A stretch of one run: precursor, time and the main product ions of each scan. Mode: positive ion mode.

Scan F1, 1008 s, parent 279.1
148.9:395
200.9:999
204.8:566
211.0:31
218.9:35
233.0:31
246.9:485
261.0:60

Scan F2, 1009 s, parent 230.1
100.2:22
139.1:34
156.8:39
174.0:999
185.9:30
186.7:23
188.0:44
195.1:31
198.0:188
212.2:78
212.9:117

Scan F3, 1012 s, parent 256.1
175.2:28
195.0:21
200.1:24
211.8:45
223.5:49
224.0:999
226.3:32
238.2:116
239.0:135

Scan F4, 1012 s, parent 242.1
158.1:131
163.0:115
165.0:37
173.9:64
179.9:86
185.9:999
197.8:206
199.9:657
206.2:82
207.1:37
210.1:401
212.0:94
224.0:206
225.1:261

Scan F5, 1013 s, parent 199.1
71.9:254
84.9:141
108.9:100
111.0:123
125.0:305
126.0:979
128.0:61
134.9:110
139.0:57
154.8:261
166.9:999
169.0:57
171.0:104
181.0:324

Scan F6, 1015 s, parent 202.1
101.9:22
124.1:127
131.9:77
139.1:21
145.9:999
158.1:23
165.9:59
169.9:324
174.0:61
184.2:56
185.0:94

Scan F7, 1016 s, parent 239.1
71.9:132
77.9:57
90.8:133
119.0:39
133.0:40
170.9:78
179.0:54
182.1:999
193.1:77
195.1:306
195.9:60
196.9:151
207.0:597
221.0:128

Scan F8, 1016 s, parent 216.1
145.9:26
152.1:25
156.3:26
157.1:135
159.1:48
171.1:64
171.9:65
173.0:62
174.0:999
184.0:86
188.0:42
189.1:38
198.1:194
199.1:145

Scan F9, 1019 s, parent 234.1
120.1:116
145.9:173
148.0:413
157.9:44
160.0:152
163.3:51
175.0:211
176.0:107
177.2:51
188.0:224
201.9:131
206.0:333
216.0:138
217.0:999

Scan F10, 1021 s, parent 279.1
148.9:279
200.4:26
201.0:999
204.7:426
220.9:22
247.0:395
261.1:62

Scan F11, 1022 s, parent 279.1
66.1:67
79.6:64
80.4:70
92.9:73
110.9:69
117.0:74
149.0:999
154.2:76
166.1:62
201.0:129
219.1:93
247.1:147
260.0:70
279.1:942

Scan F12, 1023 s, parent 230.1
124.1:21
173.9:999
185.6:56
186.6:33
188.0:84
197.9:130
212.1:152

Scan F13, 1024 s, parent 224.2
140.1:32
142.0:186
156.8:30
166.8:30
170.0:952
180.0:91
183.0:34
184.0:999
186.1:81
191.2:33
194.1:255
197.7:77
207.8:173
208.9:92

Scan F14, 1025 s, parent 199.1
71.9:201
84.8:230
108.8:64
111.0:112
124.9:240
126.0:796
127.9:93
135.0:194
141.0:65
154.9:408
156.1:60
167.0:999
168.7:107
180.9:240

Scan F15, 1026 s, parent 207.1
72.0:131
88.8:363
90.9:81
100.9:56
131.1:38
133.0:456
137.0:40
145.0:230
147.0:50
151.0:999
160.9:37
164.9:151
174.9:371
189.0:202

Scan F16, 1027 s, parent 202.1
101.9:32
123.9:104
131.9:54
141.7:22
145.9:999
156.0:23
160.2:34
169.9:228
171.8:35
174.0:156
183.9:22
185.1:142

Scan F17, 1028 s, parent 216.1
131.8:26
133.2:30
157.0:54
159.0:29
160.0:20
171.0:109
171.8:64
172.9:85
174.0:999
183.9:97
185.8:44
187.0:22
198.1:176
199.0:144

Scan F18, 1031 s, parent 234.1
90.9:65
146.1:159
147.9:766
160.0:174
175.1:165
176.0:356
178.0:70
187.2:72
188.0:399
198.1:112
206.1:449
216.1:194
216.9:999
218.2:144

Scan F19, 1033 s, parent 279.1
148.8:261
201.0:999
204.8:273
219.0:28
222.9:25
232.9:36
247.0:302

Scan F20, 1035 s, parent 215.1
84.8:142
105.9:128
114.9:50
140.8:133
151.1:75
158.8:106
169.0:47
170.2:32
170.8:999
182.8:328
185.0:70
186.8:287
197.0:43
201.0:25

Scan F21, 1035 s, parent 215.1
62.6:23
66.1:28
74.7:23
78.2:24
85.0:309
101.0:24
112.9:101
126.1:26
127.0:59
128.4:22
130.9:142
140.9:190
158.9:999
176.9:30

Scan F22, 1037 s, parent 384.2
180.0:24
224.2:21
227.0:286
272.0:107
275.1:25
315.9:112
324.4:21
325.4:24
328.2:39
352.1:55
360.9:76
366.0:80
366.7:22
384.1:999

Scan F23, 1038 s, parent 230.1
155.9:42
173.9:999
185.6:73
188.0:48
197.9:135
201.9:22
212.1:118
212.7:62

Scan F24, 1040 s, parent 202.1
124.0:175
131.9:102
145.8:999
156.2:29
160.2:99
170.0:381
174.1:36
184.0:78
185.0:77

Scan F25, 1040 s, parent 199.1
72.0:251
85.0:223
100.0:72
125.0:194
126.0:534
135.0:141
142.9:67
154.8:553
156.7:58
162.9:67
166.8:999
168.9:82
170.8:156
181.0:201

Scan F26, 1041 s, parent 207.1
71.9:215
89.0:357
90.9:75
106.7:38
119.0:44
129.1:48
133.0:538
145.0:287
151.0:999
160.9:40
162.9:35
165.1:123
174.8:276
189.0:130

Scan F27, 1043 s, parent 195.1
80.8:21
88.9:41
110.0:43
127.1:44
133.0:64
136.0:44
137.9:549
148.9:65
151.1:28
158.8:21
162.9:999
166.5:35
167.1:25
177.0:209

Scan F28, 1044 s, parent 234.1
119.1:65
146.1:257
148.0:448
160.0:208
174.2:148
175.0:213
176.1:175
181.1:57
188.0:289
190.6:59
201.9:235
206.1:420
216.0:123
217.0:999

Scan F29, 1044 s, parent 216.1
84.9:35
109.9:62
133.0:69
157.0:30
160.1:45
171.0:111
171.8:74
172.9:94
173.9:999
175.0:42
181.0:29
184.0:195
198.1:31
199.0:167

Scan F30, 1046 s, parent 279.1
148.9:269
200.4:28
201.0:999
204.7:455
211.1:20
219.0:35
233.0:57
246.9:364
249.0:22

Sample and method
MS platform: LTQ Orbitrap XL
Study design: Non-target screening of polar organic contaminants in Swiss wastewater effluent using high resolution MS/MS.
Preparation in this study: LC-HRMS/MS on LTQ Orbitrap XL, positive electrospray ionization mode.
Run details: material: wastewater effluent; method: positive mode, LTQ Orbitrap XL
Dataset: Characterising Swiss Wastewater with HR-MS/MS 2014
Repository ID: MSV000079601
